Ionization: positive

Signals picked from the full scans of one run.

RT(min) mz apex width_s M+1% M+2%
13.55 154.971 1.2e1 4 - -
13.55 1021.457 9.1e0 5 - -
13.56 421.365 1.7e1 7 - -
13.56 165.988 1.4e1 4 - -
13.56 438.389 1.0e1 7 - -
13.56 418.257 2.2e1 4 - -
13.56 291.616 1.7e1 5 - -
13.56 526.441 1.0e1 4 - -
13.57 491.287 3.6e1 6 - -
13.57 182.969 3.2e1 4 - -
13.57 457.240 1.6e1 9 - -
13.58 158.971 2.0e1 5 - -
13.58 111.119 8.1e0 3 - -
13.59 263.249 2.9e1 9 - -
13.59 115.969 2.9e1 15 - -
13.59 443.343 2.7e1 7 - -
13.60 270.107 5.0e1 15 - -
13.60 509.304 2.9e1 4 - -
13.60 241.892 1.4e1 9 - -
13.60 125.967 8.8e0 4 - -
13.61 302.990 4.1e1 9 - -
13.61 290.618 3.6e1 20 - -
13.61 182.972 3.0e1 7 - -
13.61 142.998 1.8e1 6 - -
13.61 435.256 2.7e1 5 - -
13.61 245.883 2.1e1 5 - -
13.62 965.551 3.2e1 12 - -
13.62 186.987 3.0e1 4 - -
13.62 145.962 2.2e1 5 - -
13.62 421.362 2.1e1 3 - -
13.62 271.109 2.1e1 6 - -
13.62 117.963 9.2e0 11 - -
13.62 102.095 9.1e0 4 - -
13.62 584.481 8.1e0 6 - -
13.63 448.270 3.1e1 6 - -
13.63 639.136 2.1e1 4 - -
13.63 536.194 1.7e1 4 - -
13.63 746.568 9.1e0 5 - -
13.63 512.236 8.1e0 4 - -
13.64 101.076 3.1e1 6 - -
13.64 578.205 2.5e1 3 - -
13.64 537.196 2.4e1 7 - -
13.64 338.290 2.1e1 4 - -
13.64 579.199 9.1e0 4 - -
13.64 157.003 8.2e0 6 - -
13.65 271.102 2.4e1 10 - -
13.65 113.968 1.6e1 3 - -
13.65 484.298 1.6e1 5 - -
13.65 542.192 1.2e1 3 - -
13.65 114.020 8.1e0 4 - -
13.66 100.013 1.5e1 7 - -
13.67 452.425 1.0e1 4 - -
13.67 277.225 2.9e1 6 - -
13.67 141.964 2.6e1 5 - -
13.68 540.205 2.8e1 7 - -
13.68 138.984 1.9e1 2 - -
13.69 113.020 3.3e1 76 - -
13.69 333.149 1.9e1 4 - -
13.70 101.012 1.0e1 4 - -
13.71 505.263 5.8e1 5 - -
13.71 102.096 9.0e0 6 - -
13.73 435.267 2.2e1 8 - -
13.73 376.339 8.1e0 6 - -
13.74 243.892 3.8e1 11 - -
13.75 524.390 4.9e1 7 - -
13.75 241.893 1.9e1 4 - -
13.75 138.982 1.2e1 5 - -
13.76 466.267 2.7e1 3 - -
13.76 112.522 2.6e1 18 - -
13.76 114.017 1.2e1 7 - -
13.78 263.240 2.4e1 5 - -
13.78 438.401 1.6e1 7 - -
13.78 482.417 1.5e1 4 - -
13.78 154.970 1.5e1 7 - -
13.78 468.403 1.5e1 6 - -
13.78 563.399 1.0e1 5 - -
13.80 223.993 2.4e1 4 - -
13.80 245.884 1.4e1 6 - -
13.80 256.925 1.2e1 5 - -
13.81 143.966 5.4e1 8 - -
13.81 115.970 2.8e1 13 - -
13.81 263.247 2.5e1 8 - -
13.82 408.372 2.2e1 6 - -
13.82 113.966 1.4e1 4 - -
13.83 746.581 1.6e1 5 - -
13.83 526.451 1.1e1 5 - -
13.85 702.540 1.1e1 5 - -
13.85 473.349 1.1e1 4 - -
13.85 525.383 9.1e0 5 - -
13.86 337.286 3.8e1 5 - -
13.86 137.971 1.3e1 6 - -
13.87 141.992 2.9e1 4 - -
13.87 224.000 2.4e1 6 - -
13.87 142.995 1.9e1 10 - -
13.87 457.247 1.1e1 5 - -
13.89 491.177 1.9e1 15 - -
13.89 452.407 1.7e1 8 - -
13.89 378.371 1.6e1 3 - -
13.89 243.895 4.1e1 7 - -
13.89 141.000 3.9e1 21 - -
13.89 284.923 1.8e1 5 - -
13.89 429.331 1.8e1 7 - -
13.89 117.965 1.3e1 6 - -
13.90 186.988 2.9e1 5 - -
13.90 570.456 1.4e1 4 - -
13.90 101.011 9.1e0 4 - -
13.91 100.015 2.0e1 13 - -
13.92 241.898 2.6e1 7 - -
13.92 125.975 8.1e0 4 - -
13.94 145.964 2.6e1 9 - -
13.94 154.974 1.5e1 7 - -
13.95 140.997 3.8e1 7 - -
13.95 110.022 1.8e1 14 - -
13.96 113.018 3.4e1 9 - -
13.96 707.492 1.0e1 4 - -
13.97 280.276 8.1e0 5 - -
13.98 243.891 4.2e1 4 - -
13.98 435.265 1.2e1 4 - -
13.98 102.089 1.1e1 2 - -
14.00 186.988 3.4e1 18 - -
14.01 165.999 1.6e1 4 - -
14.01 100.016 1.5e1 10 - -
14.02 790.586 1.0e1 4 - -
14.03 378.365 2.2e1 5 - -
14.03 272.105 1.2e1 6 - -
14.03 304.980 1.0e1 4 - -
14.03 137.971 9.1e0 5 - -
14.04 467.288 3.1e1 3 - -
14.04 156.999 1.0e1 5 - -
14.05 790.602 1.7e1 5 - -
14.05 144.989 1.2e1 5 - -
14.05 101.013 9.1e0 4 - -
14.06 290.615 3.4e1 7 - -
14.06 639.127 2.8e1 7 - -
14.06 397.388 1.4e1 4 - -
14.07 417.249 3.8e1 5 - -
14.07 165.987 1.0e1 5 - -
14.07 313.913 9.1e0 5 - -
14.08 113.019 3.3e1 19 - -
14.08 537.194 3.3e1 6 - -
14.08 502.227 1.9e1 8 - -
14.08 313.274 1.4e1 4 - -
14.08 599.430 9.1e0 4 - -
14.08 751.529 9.1e0 8 - -
14.09 417.242 3.4e1 4 - -
14.09 966.543 2.5e1 5 - -
14.09 115.966 2.4e1 4 - -
14.09 579.188 1.3e1 5 - -
14.09 947.553 1.3e1 4 - -
14.09 138.991 1.2e1 4 - -
14.09 917.547 1.2e1 5 - -
14.09 617.413 1.2e1 3 - -
14.09 562.317 9.1e0 5 - -
14.10 965.561 4.7e1 5 - -
14.10 333.161 3.3e1 6 - -
14.10 399.318 1.5e1 6 - -
14.11 540.206 5.0e1 17 - -
14.11 332.156 2.1e1 6 - -
14.11 1021.456 1.9e1 7 - -
14.11 1023.478 1.6e1 3 - -
14.11 102.132 9.1e0 7 - -
14.11 158.965 9.1e0 5 - -
14.11 578.208 2.6e1 5 - -
14.11 502.235 1.9e1 5 - -
14.11 145.956 1.3e1 2 - -
14.12 965.550 4.8e1 9 - -
14.12 182.974 3.5e1 5 - -
14.12 338.164 2.3e1 3 - -
14.12 614.498 1.8e1 4 - -
14.12 685.138 1.6e1 6 - -
14.12 543.194 1.1e1 4 - -
14.13 290.619 3.7e1 17 - -
14.13 506.270 3.5e1 12 - -
14.13 702.544 1.9e1 8 - -
14.13 688.145 1.0e1 4 - -
14.13 100.967 9.1e0 7 - -
14.14 417.255 4.1e1 4 - -
14.14 815.398 8.1e0 8 - -
14.15 511.235 2.7e1 6 - -
14.15 578.191 2.4e1 5 - -
14.15 528.346 1.8e1 6 - -
14.15 1022.464 1.3e1 7 - -
14.16 377.336 1.1e1 4 - -
14.17 337.283 3.3e1 6 - -
14.17 335.276 2.1e1 4 - -
14.17 245.893 1.6e1 5 - -
14.17 457.246 1.0e1 6 - -
14.18 734.460 4.4e1 9 - -
14.19 336.161 2.6e1 3 - -
14.20 965.563 3.8e1 6 - -
14.20 742.510 2.5e1 6 - -
14.20 271.600 2.3e1 6 - -
14.20 640.144 1.5e1 4 - -
14.20 658.502 1.2e1 5 - -
14.20 183.967 9.1e0 5 - -
14.21 658.522 1.3e1 6 - -
14.22 484.282 2.1e1 7 - -
14.22 482.415 2.0e1 5 - -
14.22 526.447 2.9e1 5 - -
14.22 355.297 1.6e1 5 - -
14.23 384.202 4.5e1 9 - -
14.23 614.488 1.8e1 6 - -
14.23 735.456 1.4e1 6 - -
14.23 443.357 1.3e1 6 - -
14.24 184.992 5.8e1 8 - -
14.24 385.202 2.3e1 5 - -
14.24 145.963 1.6e1 5 - -
14.24 286.908 1.3e1 4 - -
14.25 967.558 2.6e1 8 - -
14.25 1022.490 1.2e1 8 - -
14.25 381.254 9.1e0 4 - -
14.26 417.247 2.3e1 3 - -
14.26 685.128 2.2e1 13 - -
14.26 511.229 1.6e1 7 - -
14.27 634.422 3.1e1 4 - -
14.27 142.996 2.0e1 7 - -
14.27 968.547 1.9e1 8 - -
14.27 813.393 1.2e1 6 - -
14.27 117.965 1.0e1 5 - -
14.27 617.428 3.9e1 5 - -
14.27 141.989 3.9e1 3 - -
14.27 452.418 2.2e1 2 - -
14.27 512.752 1.0e1 6 - -
14.28 599.417 4.0e1 6 - -
14.28 616.416 3.5e1 4 - -
14.28 312.273 3.3e1 7 - -
14.28 687.144 1.9e1 8 - -
14.28 581.416 1.2e1 3 - -
14.29 633.417 5.9e1 6 - -
14.29 617.440 3.4e1 6 - -
14.29 100.018 2.0e1 5 - -
14.29 443.343 1.5e1 4 - -
14.29 573.419 1.5e1 4 - -
14.30 532.407 3.4e1 3 - -
14.30 600.418 2.6e1 3 - -
14.30 271.603 1.5e1 7 - -
14.31 141.001 3.7e1 11 - -
14.31 113.969 1.3e1 5 - -
14.31 539.701 1.2e1 3 - -
14.32 141.965 2.7e1 5 - -
14.32 101.073 2.6e1 5 - -
14.33 243.892 3.7e1 18 - -
14.33 422.391 2.4e1 11 - -
14.33 965.545 3.4e1 11 - -
14.33 417.239 1.7e1 3 - -
14.33 453.411 9.1e0 2 - -
14.34 485.295 3.9e1 7 - -
14.34 182.971 3.8e1 7 - -
14.34 291.622 2.7e1 5 22 -
14.34 482.408 1.8e1 6 - -
14.34 486.291 1.2e1 6 - -
14.35 485.302 4.4e1 4 - -
14.35 113.021 2.8e1 7 - -
14.35 686.137 1.7e1 4 - -
14.35 269.096 1.5e1 8 - -
14.35 114.019 9.1e0 10 - -
14.35 502.739 8.1e0 5 - -
14.36 270.602 3.1e1 9 - -
14.37 449.277 5.7e1 9 - -
14.37 538.205 1.9e1 6 - -
14.37 487.378 1.5e1 5 - -
14.38 570.484 1.2e1 4 - -
14.38 507.270 5.2e1 11 - -
14.38 468.296 2.3e1 4 - -
14.38 1021.476 2.2e1 4 - -
14.38 145.961 2.1e1 10 - -
14.38 137.970 1.1e1 4 - -
14.39 312.269 3.5e1 11 - -
14.39 433.243 1.5e1 9 - -
14.39 101.016 1.1e1 7 - -
14.40 540.202 4.3e1 6 - -
14.40 115.969 2.2e1 14 - -
14.40 355.290 1.4e1 13 - -
14.40 688.133 8.1e0 6 - -
14.41 291.615 2.2e1 3 - -
14.41 142.995 1.7e1 5 - -
14.41 138.980 1.1e1 5 - -
14.41 272.108 8.1e0 4 - -
14.42 543.203 2.8e1 5 - -
14.42 641.134 2.1e1 9 - -
14.42 450.279 1.8e1 5 - -
14.42 1025.476 1.2e1 8 - -
14.43 141.990 3.4e1 6 - -
14.43 506.464 1.3e1 4 - -
14.43 117.962 9.1e0 3 - -
14.43 352.339 2.4e1 4 - -
14.43 504.454 1.1e1 3 - -
14.45 449.269 5.3e1 29 - -
14.45 367.197 2.2e1 4 - -
14.45 966.575 1.5e1 3 - -
14.45 144.988 1.3e1 14 - -
14.45 271.602 9.4e0 3 - -
14.45 648.659 8.1e0 4 - -
14.46 511.743 1.0e1 4 - -
14.46 622.644 9.3e0 7 - -
14.47 485.300 5.7e1 4 - -
14.47 182.970 4.4e1 9 - -
14.47 158.982 8.1e0 6 - -
14.48 1023.477 1.7e1 4 - -
14.48 110.022 1.7e1 11 - -
14.49 302.987 4.6e1 27 - -
14.49 100.014 1.9e1 11 - -
14.49 302.983 5.0e1 4 - -
14.49 967.562 4.1e1 8 - -
14.49 113.018 2.7e1 3 - -
14.49 291.620 2.7e1 12 - -
14.49 1024.465 1.3e1 8 - -
14.49 433.240 1.2e1 7 - -
14.49 530.351 8.4e0 5 - -
14.49 562.546 8.1e0 6 - -
14.50 184.990 5.7e1 5 - -
14.50 417.236 1.5e1 4 - -
14.50 101.514 1.0e1 10 - -
14.50 520.496 9.1e0 4 - -
14.51 506.264 2.8e1 6 - -
14.51 537.205 1.8e1 7 - -
14.51 576.553 1.3e1 5 - -
14.51 715.201 1.2e1 5 - -
14.51 494.486 1.0e1 5 - -
14.52 507.281 5.7e1 17 - -
14.52 688.679 9.1e0 4 - -
14.54 284.918 2.2e1 8 - -
14.54 968.564 2.0e1 5 - -
14.54 506.466 9.1e0 3 - -
14.54 290.619 3.3e1 17 - -
14.54 156.995 8.1e0 4 - -
14.55 113.023 2.4e1 3 - -
14.55 537.196 1.8e1 7 - -
14.55 526.442 1.2e1 4 - -
14.56 141.000 3.4e1 17 - -
14.57 314.293 5.4e1 3 - -
14.58 590.575 1.4e1 7 - -
14.58 117.966 1.4e1 5 - -
14.58 101.510 1.3e1 10 - -
14.59 182.967 3.3e1 7 - -
14.60 507.274 5.0e1 3 - -
14.60 540.213 4.6e1 6 - -
14.60 483.283 4.2e1 4 - -
14.60 965.554 2.3e1 7 - -
14.60 486.291 1.1e1 5 - -
14.60 184.993 5.7e1 7 - -
14.60 321.199 9.6e0 3 - -
14.61 115.972 2.1e1 7 - -
14.62 115.969 1.8e1 3 - -
14.62 304.983 1.7e1 5 - -
14.62 1023.484 1.6e1 7 - -
14.63 270.607 1.7e1 4 - -
14.63 511.230 1.7e1 5 - -
14.63 582.231 1.4e1 4 - -
14.64 145.963 2.5e1 4 - -
14.64 433.250 1.5e1 7 - -
14.64 528.335 1.2e1 3 - -
14.64 101.013 9.1e0 12 - -
14.65 483.288 3.9e1 3 - -
14.65 540.200 3.6e1 6 - -
14.65 584.499 2.4e1 2 - -
14.65 368.635 2.1e1 4 - -
14.65 588.767 1.5e1 2 - -
14.65 417.253 1.4e1 3 - -
14.65 622.645 1.3e1 5 - -
14.65 315.292 9.1e0 5 - -
14.65 502.229 8.1e0 3 - -
14.65 367.634 3.4e1 4 - -
14.65 552.566 1.3e1 4 - -
14.65 589.751 9.4e0 4 - -
14.66 507.282 4.9e1 3 - -
14.66 696.347 1.9e1 3 - -
14.66 582.576 9.1e0 4 - -
14.67 314.286 5.2e1 5 - -
14.67 738.393 5.1e1 5 - -
14.68 485.300 3.6e1 4 - -
14.68 241.895 1.2e1 2 - -
14.69 352.329 1.2e1 4 - -
14.70 182.973 3.6e1 3 - -
14.70 640.149 1.6e1 5 - -
14.70 497.502 9.1e0 8 - -
14.71 483.281 4.4e1 5 33 -
14.71 142.999 1.8e1 4 - -
14.71 594.605 1.7e1 10 - -
14.71 544.195 1.1e1 3 - -
14.71 270.603 1.9e1 6 - -
14.71 337.285 1.9e1 8 - -
14.71 492.458 1.7e1 3 - -
14.71 110.024 1.6e1 10 - -
14.71 617.606 8.1e0 4 - -
14.72 545.424 1.6e1 6 - -
14.73 641.139 1.7e1 4 - -
14.73 967.569 1.5e1 3 - -
14.73 110.020 1.2e1 5 - -
14.73 622.651 1.0e1 4 - -
14.73 528.326 1.0e1 4 - -
14.73 538.206 9.1e0 3 - -
14.74 313.917 1.0e1 5 - -
14.74 616.597 9.1e0 4 - -
14.75 467.282 5.3e1 12 - -
14.75 506.274 2.8e1 7 - -
14.75 494.475 1.9e1 8 - -
14.75 271.611 1.5e1 2 - -
14.75 630.595 1.1e1 3 - -
14.75 521.493 9.1e0 4 - -
